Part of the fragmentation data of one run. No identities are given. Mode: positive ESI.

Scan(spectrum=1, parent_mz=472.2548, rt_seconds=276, m_z=[472.2542, 469.7436, 469.2412, 133.0854, 177.1108, 233.0616, 144.0758], rel=[100, 11, 9, 9, 7, 7, 4])

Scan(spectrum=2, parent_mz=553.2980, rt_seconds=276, m_z=[553.2983, 550.2936, 551.2904, 525.2818, 550.7990, 133.0857, 537.2891, 437.2299, 551.7784, 117.9593], rel=[100, 14, 8, 7, 7, 7, 7, 6, 4, 4])

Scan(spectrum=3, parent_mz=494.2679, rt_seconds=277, m_z=[494.2678, 177.1101, 144.0755, 491.7617, 133.0841, 491.2615, 492.2610, 221.1382, 188.1013, 178.1108, 233.0673, 166.0872, 277.0932, 463.2538, 469.2419, 134.0892, 251.0726, 189.0443, 469.7419], rel=[100, 5, 4, 4, 3, 3, 2, 1, 1, 1, 1, 1, 1, 1, 1, 1, 1, 1, 1])

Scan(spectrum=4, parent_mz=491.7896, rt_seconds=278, m_z=[133.0857, 177.1096, 144.0747, 469.2444, 221.1371, 331.1747, 240.1082, 166.0869, 233.0660, 134.0886, 284.1387, 155.1004, 102.0659, 196.0827, 277.0933, 463.2484, 251.0813], rel=[100, 79, 68, 56, 47, 40, 34, 31, 29, 29, 26, 25, 23, 22, 21, 21, 20])

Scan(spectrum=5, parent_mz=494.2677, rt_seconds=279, m_z=[494.2665, 177.1089, 491.7565, 491.2634, 144.0744, 133.0851, 492.2662], rel=[100, 11, 10, 7, 4, 4, 4])

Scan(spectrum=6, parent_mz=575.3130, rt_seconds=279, m_z=[575.3111, 572.8082, 493.2645, 525.2804, 572.3077, 481.2650, 405.2032], rel=[100, 11, 9, 8, 8, 7, 4])

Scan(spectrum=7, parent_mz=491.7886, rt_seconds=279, m_z=[133.0847, 144.0744, 102.0672, 177.1093, 124.0827, 221.1360, 233.0664, 196.0793, 207.0533, 175.0970], rel=[100, 61, 55, 47, 32, 30, 30, 22, 22, 21])

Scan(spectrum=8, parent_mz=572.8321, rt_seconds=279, m_z=[437.2346, 537.2920, 166.0832, 145.0883, 449.2414], rel=[100, 89, 86, 84, 76])

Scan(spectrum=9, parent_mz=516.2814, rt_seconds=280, m_z=[516.2811, 133.0851, 513.7746, 177.1099, 144.0738, 513.2768, 514.2717, 240.1088, 166.0872, 134.0905, 122.0656, 188.1018, 221.1357, 243.1151, 233.0633], rel=[100, 4, 4, 4, 3, 3, 3, 1, 1, 1, 1, 1, 1, 1, 1])

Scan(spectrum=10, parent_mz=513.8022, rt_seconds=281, m_z=[133.0848, 177.1098, 144.0769, 221.1361, 240.1034, 188.1011, 166.0887, 218.0995, 277.0926, 265.1597, 102.0676, 124.0823, 262.1280, 347.1612], rel=[100, 67, 41, 32, 24, 23, 21, 18, 16, 15, 14, 13, 13, 12])

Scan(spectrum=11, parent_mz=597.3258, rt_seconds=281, m_z=[597.3262, 594.8185, 595.3257, 594.3143, 437.2335, 481.2579, 581.3027, 525.2877, 537.2903, 493.2393, 133.0843, 482.2688, 570.3027, 569.3093, 393.2124, 177.1100, 305.1529], rel=[100, 5, 5, 4, 4, 4, 3, 3, 2, 2, 2, 2, 2, 2, 2, 2, 2])

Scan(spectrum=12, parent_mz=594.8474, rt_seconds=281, m_z=[481.2589, 525.2876, 569.3156, 437.2275, 537.2856, 145.0827, 450.2383, 133.0843, 449.2281, 581.3098, 482.2538, 526.2902, 394.2201], rel=[100, 96, 92, 90, 86, 77, 76, 71, 62, 53, 50, 48, 48])

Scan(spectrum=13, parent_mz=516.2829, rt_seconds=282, m_z=[516.2805, 102.0675, 177.1098, 144.0739, 513.7738, 133.0871, 514.2749, 178.1137, 513.2681, 124.0792, 155.0949, 166.0900, 218.0920], rel=[100, 7, 7, 7, 6, 5, 4, 3, 3, 3, 3, 3, 2])

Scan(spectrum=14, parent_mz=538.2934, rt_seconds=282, m_z=[538.2946, 133.0846, 535.7870, 177.1107, 144.0755, 536.2911, 535.2856, 166.0885, 188.1021, 265.1609, 287.1475, 221.1378, 122.0603, 262.1299, 210.1172, 251.0776, 375.2029], rel=[100, 5, 4, 3, 2, 2, 2, 2, 1, 1, 1, 1, 1, 1, 1, 1, 1])

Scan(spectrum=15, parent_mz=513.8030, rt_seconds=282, m_z=[133.0844, 177.1110, 124.0790, 166.0860, 144.0756, 331.1669, 102.0687, 155.0976], rel=[100, 82, 59, 48, 37, 29, 27, 25])

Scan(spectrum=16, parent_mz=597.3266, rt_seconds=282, m_z=[597.3243, 133.0857, 594.3123, 595.3209, 594.8119, 177.1097, 569.3030, 493.2573], rel=[100, 19, 10, 8, 8, 7, 7, 5])

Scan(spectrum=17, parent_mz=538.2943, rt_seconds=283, m_z=[538.2952, 133.0847, 177.1098, 535.2842, 535.7938, 536.2861, 221.1349, 144.0757, 199.0910, 166.0887, 188.1047], rel=[100, 6, 5, 4, 3, 3, 2, 2, 2, 1, 1])

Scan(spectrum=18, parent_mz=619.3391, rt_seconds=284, m_z=[619.3391, 616.3296, 616.8318, 481.2576, 617.3336, 525.2875, 393.2051, 569.3174, 133.0862, 537.2847, 613.3325, 177.1105, 437.2294, 349.1776, 261.1295, 581.3148, 166.0876, 482.2576, 594.3175, 305.1551, 449.2206], rel=[100, 6, 5, 5, 5, 4, 3, 3, 3, 3, 3, 3, 2, 2, 2, 2, 2, 2, 2, 2, 2])

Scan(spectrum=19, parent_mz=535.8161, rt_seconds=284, m_z=[133.0857, 144.0746, 177.1115, 166.0892, 188.1013, 102.0666, 233.0608, 178.1095, 507.2703, 221.1359], rel=[100, 87, 75, 47, 35, 35, 28, 26, 21, 20])

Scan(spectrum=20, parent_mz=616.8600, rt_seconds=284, m_z=[133.0857, 481.2584, 613.3443, 525.2850, 393.2043, 569.3065, 177.1134, 437.2333, 361.1830, 482.2583, 166.0859, 305.1538, 349.1794, 581.3059], rel=[100, 86, 55, 54, 49, 45, 41, 41, 39, 36, 33, 30, 30, 29])

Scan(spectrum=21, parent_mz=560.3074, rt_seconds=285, m_z=[560.3069, 177.1110, 557.7997, 557.3011, 133.0854, 558.2928, 166.0883, 144.0741, 188.1022, 221.1335, 243.1178, 331.1708, 111.0413], rel=[100, 7, 5, 4, 3, 2, 2, 2, 2, 1, 1, 1, 1])

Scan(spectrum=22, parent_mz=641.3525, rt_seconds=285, m_z=[641.3517, 638.3453, 638.8465, 525.2839, 639.3458, 449.2323, 133.0842, 625.3383, 437.2290, 481.2603, 569.3136, 581.3146, 570.3210, 613.3415, 144.0752, 177.1073, 493.2575, 393.2042, 626.3426, 639.8510, 526.2903, 537.2893], rel=[100, 7, 4, 4, 3, 3, 2, 2, 2, 2, 2, 2, 2, 2, 2, 2, 2, 1, 1, 1, 1, 1])

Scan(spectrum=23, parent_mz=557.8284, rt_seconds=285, m_z=[133.0856, 144.0752, 177.1110, 188.1002, 166.0875, 221.1358, 240.1097, 535.2960, 131.0691, 535.7891, 199.1176, 435.2094, 525.2830, 507.2706, 134.0886, 178.1097, 155.0989, 251.0764], rel=[100, 99, 62, 29, 26, 21, 16, 16, 14, 13, 13, 13, 13, 13, 12, 12, 12, 11])

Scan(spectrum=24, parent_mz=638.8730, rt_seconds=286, m_z=[133.0856, 437.2343, 525.2857, 481.2583, 569.3093, 537.2827, 177.1115, 581.3136, 625.3348, 144.0743, 393.2085, 493.2632, 613.3456, 261.1267, 482.2658, 570.3095, 131.0667, 145.0864, 188.0962, 305.1513, 166.0912, 526.2991], rel=[100, 80, 73, 67, 62, 58, 52, 50, 50, 49, 44, 41, 34, 30, 29, 28, 27, 26, 26, 25, 24, 23])

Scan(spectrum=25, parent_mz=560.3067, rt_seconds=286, m_z=[560.3063, 557.7972, 133.0873, 557.3041, 144.0747, 131.0697, 558.3056, 177.1115, 221.1309], rel=[100, 7, 6, 5, 4, 3, 3, 2, 2])

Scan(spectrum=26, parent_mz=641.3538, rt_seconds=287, m_z=[641.3514, 133.0843, 177.1103, 638.8457, 638.3409, 639.3493, 569.3099, 481.2589, 102.0672, 145.0862, 175.0918, 626.3348, 525.2859, 349.1779, 581.3173, 393.2032, 570.3149, 178.1123, 613.3444, 305.1556], rel=[100, 14, 9, 9, 8, 7, 5, 5, 4, 4, 3, 3, 3, 3, 3, 3, 3, 3, 3, 3])

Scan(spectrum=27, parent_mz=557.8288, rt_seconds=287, m_z=[133.0847, 177.1084, 349.1809, 221.1344, 144.0755], rel=[100, 51, 44, 41, 35])

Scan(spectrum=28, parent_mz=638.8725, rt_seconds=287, m_z=[133.0862, 177.1112, 437.2329, 569.3153, 481.2598, 525.2894, 221.1320, 166.0888, 449.2345, 188.0993, 305.1483, 482.2527, 581.3088], rel=[100, 46, 29, 28, 27, 26, 21, 20, 20, 18, 17, 16, 15])

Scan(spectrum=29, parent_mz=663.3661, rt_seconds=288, m_z=[663.3663, 133.0851, 660.3568, 177.1095, 481.2567, 660.8547, 525.2912, 569.3079, 437.2323, 613.3428, 661.3593, 393.2050, 493.2596, 144.0756, 305.1546, 614.3394, 166.0892, 349.1810, 625.3366, 538.2820, 199.0950], rel=[100, 7, 6, 4, 4, 4, 4, 4, 3, 3, 3, 2, 2, 2, 2, 2, 1, 1, 1, 1, 1])

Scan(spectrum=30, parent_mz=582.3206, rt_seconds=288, m_z=[582.3205, 177.1090, 144.0751, 133.0853, 166.0881, 579.3079, 579.8076, 580.3102, 188.1008, 419.2188, 134.0863, 580.8076], rel=[100, 5, 4, 4, 4, 4, 4, 2, 2, 2, 2, 2])

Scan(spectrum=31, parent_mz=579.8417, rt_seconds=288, m_z=[177.1100, 133.0858, 166.0856, 144.0759, 221.1312, 102.0701, 188.0996, 124.0781, 178.1136], rel=[100, 78, 64, 60, 51, 28, 27, 24, 22])

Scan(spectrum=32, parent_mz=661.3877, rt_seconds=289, m_z=[133.0852, 177.1105, 145.0847, 525.2827, 481.2560, 569.3170, 349.1862, 102.0663, 305.1512, 537.2763, 175.0899, 437.2299, 101.0608, 613.3430, 188.0988, 144.0737, 449.2315, 625.3407, 581.3022, 178.1128, 482.2694], rel=[100, 83, 31, 31, 28, 24, 23, 21, 20, 19, 18, 17, 17, 17, 16, 15, 15, 14, 14, 14, 14])

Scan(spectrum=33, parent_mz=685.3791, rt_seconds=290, m_z=[685.3791, 682.3697, 682.8680, 525.2855, 569.3129, 613.3422, 177.1080, 133.0856, 683.3754, 166.0879, 437.2338, 481.2607, 657.3673, 393.2022, 144.0745, 493.2538, 526.2869, 614.3450, 581.3165, 305.1535, 349.1768, 670.3671], rel=[100, 7, 3, 3, 3, 3, 3, 3, 2, 2, 2, 2, 2, 2, 2, 1, 1, 1, 1, 1, 1, 1])

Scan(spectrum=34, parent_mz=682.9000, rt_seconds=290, m_z=[177.1111, 133.0852, 569.3138, 144.0762, 525.2853, 613.3375, 437.2341, 481.2612, 188.0977, 657.3659, 669.3693, 393.2047, 570.3110, 581.3112, 625.3331, 482.2678, 349.1813, 526.2903, 305.1563, 221.1348, 166.0855, 175.0970], rel=[100, 90, 89, 73, 69, 67, 65, 64, 62, 52, 49, 49, 39, 38, 34, 32, 30, 30, 28, 27, 26, 25])

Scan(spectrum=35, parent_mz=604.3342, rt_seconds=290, m_z=[604.3342, 133.0855, 601.8291, 177.1122, 166.0881, 601.3232, 188.1021, 144.0768, 602.3341, 221.1352], rel=[100, 7, 6, 5, 4, 3, 3, 3, 3, 3])

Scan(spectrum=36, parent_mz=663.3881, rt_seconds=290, m_z=[133.0849, 177.1125, 660.8591, 660.3557, 99.0478, 145.0833, 613.3264], rel=[100, 44, 33, 25, 24, 17, 15])

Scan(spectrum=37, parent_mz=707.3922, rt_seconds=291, m_z=[707.3920, 704.3837, 704.8811, 569.3100, 133.0849, 481.2591, 613.3404, 705.3852, 177.1117, 625.3508, 393.2088, 581.3094, 657.3679, 482.2686, 525.2827, 349.1824, 144.0744, 570.3152, 437.2343, 669.3723, 705.8882, 493.2631], rel=[100, 5, 5, 4, 4, 3, 3, 2, 2, 2, 2, 2, 2, 2, 2, 2, 2, 2, 2, 2, 2, 1])

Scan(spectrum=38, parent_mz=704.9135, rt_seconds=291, m_z=[133.0857, 481.2590, 177.1103, 657.3680, 525.2855, 437.2325, 613.3394, 393.2049, 569.3151, 669.3623, 144.0739, 537.2876, 625.3373, 493.2572, 166.0875, 305.1503, 221.1329, 482.2622, 188.0958, 658.3640, 134.0893, 265.1615], rel=[100, 58, 51, 46, 39, 38, 38, 36, 36, 35, 34, 25, 22, 21, 20, 20, 18, 17, 16, 16, 16, 16])

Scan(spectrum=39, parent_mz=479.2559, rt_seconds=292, m_z=[479.2561, 477.5823, 477.2494, 233.0665, 177.1116, 449.2302, 189.0426, 207.0522, 437.2319, 425.1446, 303.1122, 251.0778, 133.0859, 305.1549, 144.0772, 221.1366, 277.0924, 295.0636, 321.1161, 166.0896, 278.0959], rel=[100, 50, 31, 29, 16, 15, 15, 14, 13, 12, 12, 11, 11, 11, 10, 10, 10, 10, 9, 9, 8])

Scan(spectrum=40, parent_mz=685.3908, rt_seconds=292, m_z=[177.1102, 133.0856, 525.2874, 682.3735, 437.2328, 670.3509, 569.3240, 537.2865, 393.2090, 101.0612, 683.3724, 134.0898, 145.0838], rel=[100, 74, 30, 30, 25, 22, 21, 20, 19, 18, 17, 15, 14])

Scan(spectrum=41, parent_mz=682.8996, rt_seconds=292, m_z=[133.0838, 177.1108, 144.0773, 613.3364, 525.2829, 481.2605, 569.3075, 145.0815, 437.2245, 265.1608, 134.0883, 669.3577], rel=[100, 99, 41, 34, 30, 27, 27, 27, 24, 20, 20, 20])

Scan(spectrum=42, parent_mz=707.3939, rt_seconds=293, m_z=[707.3914, 133.0851, 704.8838, 704.3854, 177.1080, 705.3848, 569.3234, 613.3396, 134.0900, 393.2099, 525.2905, 210.1097, 625.3477, 144.0723, 437.2292, 481.2631, 581.3104, 701.3915, 145.0890, 349.1896, 526.2834, 669.3746], rel=[100, 8, 6, 5, 5, 5, 3, 3, 3, 2, 2, 2, 2, 2, 2, 2, 2, 2, 2, 2, 2, 2])

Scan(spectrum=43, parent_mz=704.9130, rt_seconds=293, m_z=[133.0846, 177.1117, 525.2839, 613.3471, 569.3176, 221.1390, 669.3569, 239.1498, 437.2277, 481.2581, 166.0883, 178.1147, 189.1119, 537.2883, 393.2086, 551.3104, 449.2280, 657.3607, 625.3444, 134.0865, 305.1575, 581.3088], rel=[100, 57, 34, 33, 21, 19, 19, 19, 19, 18, 17, 16, 16, 15, 15, 15, 14, 13, 13, 13, 12, 12])

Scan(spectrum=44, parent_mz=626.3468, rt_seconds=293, m_z=[626.3468, 166.0859, 144.0759, 133.0871, 623.3445, 188.0981, 177.1091], rel=[100, 6, 5, 4, 4, 3, 3])

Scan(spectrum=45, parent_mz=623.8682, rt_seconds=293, m_z=[144.0737, 133.0844, 166.0886, 177.1078, 481.2665, 188.0993, 221.1412], rel=[100, 92, 66, 61, 56, 53, 33])

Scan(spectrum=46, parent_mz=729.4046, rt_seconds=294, m_z=[729.4057, 569.3113, 726.4061, 133.0853, 726.9019, 177.1091, 613.3452, 525.2896, 570.3193, 481.2619, 727.3982, 437.2338, 625.3251, 393.2048, 713.3943, 166.0884, 581.3174, 144.0759, 221.1379, 657.3590, 405.2086, 582.3131], rel=[100, 5, 5, 5, 4, 4, 4, 4, 4, 4, 3, 3, 3, 3, 2, 2, 2, 2, 2, 2, 2, 2])

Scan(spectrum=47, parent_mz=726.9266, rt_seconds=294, m_z=[177.1113, 525.2903, 133.0874, 613.3378, 569.3149, 625.3318, 437.2332, 221.1349, 657.3556, 669.3671, 144.0775, 537.2708, 713.3950, 166.0888, 481.2603, 614.3450, 449.2253, 305.1554, 349.1797, 309.1924, 393.2060, 482.2662], rel=[100, 86, 82, 82, 81, 57, 48, 45, 43, 42, 40, 40, 40, 39, 39, 37, 36, 36, 32, 31, 31, 30])

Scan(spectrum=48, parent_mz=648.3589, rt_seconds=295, m_z=[648.3591, 144.0791, 645.3416, 133.0844, 188.1060, 645.8587, 166.0876, 177.1112, 221.1332], rel=[100, 9, 7, 6, 6, 5, 4, 4, 4])

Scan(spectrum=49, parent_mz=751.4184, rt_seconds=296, m_z=[751.4196, 133.0855, 657.3591, 748.9144, 748.4108, 525.2820, 481.2553, 177.1107, 749.4218, 569.3118, 393.2119, 570.3190, 669.3641, 701.3876, 702.4018, 361.1747, 221.1364, 613.3347, 232.1285, 625.3287, 437.2347, 166.0898], rel=[100, 7, 6, 6, 4, 3, 3, 3, 3, 3, 3, 3, 3, 2, 2, 2, 2, 2, 2, 2, 2, 2])

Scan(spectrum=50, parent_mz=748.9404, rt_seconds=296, m_z=[133.0846, 177.1110, 569.3074, 657.3695, 613.3384, 144.0762, 437.2354, 481.2568, 175.0930, 525.2841, 349.1823, 669.3665, 614.3262, 626.3421, 305.1525, 701.3918, 101.0633, 482.2579, 166.0916, 526.2908, 188.1002, 449.2358], rel=[100, 77, 67, 66, 55, 42, 40, 37, 35, 34, 33, 30, 30, 29, 29, 27, 23, 23, 23, 23, 22, 22])

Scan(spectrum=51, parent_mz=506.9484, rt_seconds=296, m_z=[133.0848, 177.1098, 493.2618, 437.2325, 405.2082, 481.2607, 233.0667, 449.2316, 144.0743, 375.1946, 393.2054, 349.1812, 221.1360, 152.0571, 166.0857, 188.0993, 321.1162, 277.0958, 189.0377, 305.1553], rel=[100, 72, 53, 53, 46, 44, 33, 32, 26, 26, 26, 25, 23, 23, 23, 22, 20, 20, 19, 18])

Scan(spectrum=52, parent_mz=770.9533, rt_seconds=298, m_z=[133.0851, 177.1086, 569.3082, 525.2833, 437.2326, 613.3395, 745.4209, 657.3676, 349.1813, 713.3856, 144.0765, 393.2076, 481.2619, 570.3176, 305.1543, 669.3660, 134.0901, 219.1170, 614.3386, 482.2659, 625.3312, 537.2867], rel=[100, 66, 36, 35, 33, 28, 25, 24, 22, 21, 18, 16, 16, 15, 15, 14, 14, 14, 14, 14, 14, 14])

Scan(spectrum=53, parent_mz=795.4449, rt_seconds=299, m_z=[795.4434, 792.4321, 133.0844, 613.3347, 177.1088, 221.1368, 525.2913, 793.4530, 657.3652, 569.3091, 166.0899, 144.0780, 792.9319, 393.2027, 625.3353, 745.4163, 481.2631], rel=[100, 7, 7, 6, 6, 5, 4, 4, 4, 4, 3, 3, 3, 3, 3, 3, 2])

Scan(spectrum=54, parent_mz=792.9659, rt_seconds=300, m_z=[133.0857, 177.1099, 144.0764, 581.3165, 613.3370, 657.3585, 745.4292, 393.2141, 166.0904, 569.3120, 437.2286, 131.0685, 221.1338, 713.3794, 570.3133, 188.1014, 625.3387, 701.3919, 305.1561], rel=[100, 53, 33, 29, 27, 26, 26, 25, 25, 23, 23, 22, 19, 18, 17, 16, 16, 15, 14])

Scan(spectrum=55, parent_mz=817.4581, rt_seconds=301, m_z=[817.4591, 133.0840, 525.2833, 613.3342, 614.3371, 581.3081, 570.3237, 177.1086, 481.2588, 437.2371, 349.1799, 701.3882, 657.3728, 702.3866], rel=[100, 17, 9, 8, 7, 7, 5, 5, 5, 4, 4, 4, 4, 4])

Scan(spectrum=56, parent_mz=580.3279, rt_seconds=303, m_z=[133.0857, 569.3145, 525.2859, 177.1104, 449.2336, 526.2899, 481.2591, 321.1199, 144.0759, 493.2588, 537.2812, 166.0873, 437.2300, 570.3149, 393.2076, 277.0939], rel=[100, 99, 85, 57, 53, 51, 50, 47, 45, 45, 44, 43, 40, 33, 32, 27])

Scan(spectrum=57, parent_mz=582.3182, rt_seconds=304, m_z=[582.3201, 580.3151, 579.9804, 580.6482, 481.2548, 569.3113, 525.2848, 177.1094, 144.0767, 133.0847, 166.0872, 537.2855, 449.2343, 437.2400, 493.2607, 277.0983, 188.1001, 405.2084, 482.2655, 305.1508, 233.0679], rel=[100, 47, 38, 20, 18, 18, 12, 12, 10, 8, 8, 8, 8, 7, 6, 6, 6, 5, 5, 5, 5])

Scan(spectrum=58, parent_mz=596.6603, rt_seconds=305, m_z=[596.6594, 594.6552, 594.9904, 133.0871, 525.2844, 144.0764, 177.1099, 569.3112, 581.3171, 437.2342, 481.2605, 166.0858, 493.2574, 449.2335, 570.3135, 233.0681, 251.0381], rel=[100, 46, 26, 17, 10, 10, 10, 9, 7, 6, 6, 6, 5, 5, 5, 4, 4])

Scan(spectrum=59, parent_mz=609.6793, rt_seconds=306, m_z=[133.0856, 569.3152, 177.1092, 581.3044, 525.2914, 144.0761, 166.0885, 481.2643, 537.2892, 437.2330, 277.0895, 570.3192, 551.2933, 155.0959, 594.6510, 139.0281, 393.2049, 582.3197, 271.1262], rel=[100, 68, 59, 55, 43, 35, 28, 27, 27, 27, 25, 25, 24, 23, 23, 22, 22, 21, 20])

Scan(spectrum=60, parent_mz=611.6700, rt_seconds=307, m_z=[611.6687, 609.3345, 609.6623, 609.9955, 133.0861, 144.0764, 177.1091, 569.3075, 525.2843, 393.2057, 581.3041, 437.2330, 493.2625, 166.0897, 178.1152, 570.3201, 582.3229, 221.1346, 102.0690], rel=[100, 47, 45, 28, 24, 24, 24, 17, 14, 12, 11, 9, 9, 8, 8, 7, 7, 7, 6])

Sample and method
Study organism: Homo sapiens
MS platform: maXis
Preparation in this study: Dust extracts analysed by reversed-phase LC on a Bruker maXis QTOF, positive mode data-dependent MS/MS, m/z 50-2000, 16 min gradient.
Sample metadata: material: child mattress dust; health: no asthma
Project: Mattress Dust
